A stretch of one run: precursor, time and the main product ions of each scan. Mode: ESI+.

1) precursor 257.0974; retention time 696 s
# 4–15 %
99.061 / 187.054 / 189.090 / 196.113 / 219.217 / 240.273 / 255.123 / 255.167 / 255.191
# > 50 %
257.099

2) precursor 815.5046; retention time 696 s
# 4–15 %
151.135 / 156.948 / 362.920 / 401.927 / 634.876 / 651.875 / 813.397 / 813.747
# 15–50 %
226.950
# > 50 %
815.510

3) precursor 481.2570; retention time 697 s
# 4–15 %
127.149 / 256.275 / 277.032 / 289.696 / 349.183 / 434.277 / 442.300 / 479.506
# 15–50 %
441.299
# > 50 %
481.262

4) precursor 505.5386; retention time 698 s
# 15–50 %
141.075 / 142.065 / 184.893 / 271.007 / 304.974 / 437.233 / 470.276 / 503.350 / 503.454
# > 50 %
505.544

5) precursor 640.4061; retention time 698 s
# 4–15 %
265.964 / 300.964 / 438.251
# 15–50 %
122.098 / 158.962 / 226.951 / 283.266 / 569.316 / 637.406
# > 50 %
640.411

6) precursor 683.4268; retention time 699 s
# 4–15 %
227.970 / 268.008 / 300.280 / 311.300 / 315.192 / 413.232 / 466.327 / 613.344
# 15–50 %
226.951
# > 50 %
683.435

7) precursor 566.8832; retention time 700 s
# 15–50 %
158.963 / 294.935 / 341.172 / 430.913 / 564.599 / 565.346 / 565.366 / 565.373
# > 50 %
226.951 / 362.925

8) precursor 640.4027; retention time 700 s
# 4–15 %
112.051 / 122.099 / 150.129 / 158.967 / 197.970 / 245.228 / 311.026 / 420.905
# 15–50 %
569.312
# > 50 %
640.409

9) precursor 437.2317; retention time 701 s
# 4–15 %
252.874 / 271.164 / 304.974 / 320.863 / 321.205 / 321.872 / 434.292 / 435.208 / 435.302
# > 50 %
437.236

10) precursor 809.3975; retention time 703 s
# 4–15 %
156.141 / 534.343 / 537.912
# 15–50 %
226.952 / 243.071 / 353.244 / 399.210 / 480.151 / 481.145
# > 50 %
479.149

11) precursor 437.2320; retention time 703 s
# 4–15 %
122.102 / 158.969 / 247.063 / 265.972 / 282.312 / 315.173 / 371.148 / 426.992 / 435.218
# > 50 %
437.236

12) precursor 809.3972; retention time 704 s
# 4–15 %
90.978 / 415.190
# 15–50 %
243.073 / 353.242 / 430.911 / 480.153 / 481.149 / 537.916
# > 50 %
399.210 / 479.149

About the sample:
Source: Cyanobacteria
Acquired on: maXis
Preparation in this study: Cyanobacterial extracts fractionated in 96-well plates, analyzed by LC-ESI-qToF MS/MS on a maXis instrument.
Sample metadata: method: LC-ESI-qToF MS/MS, maXis
Data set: Cyanobacteria
Repository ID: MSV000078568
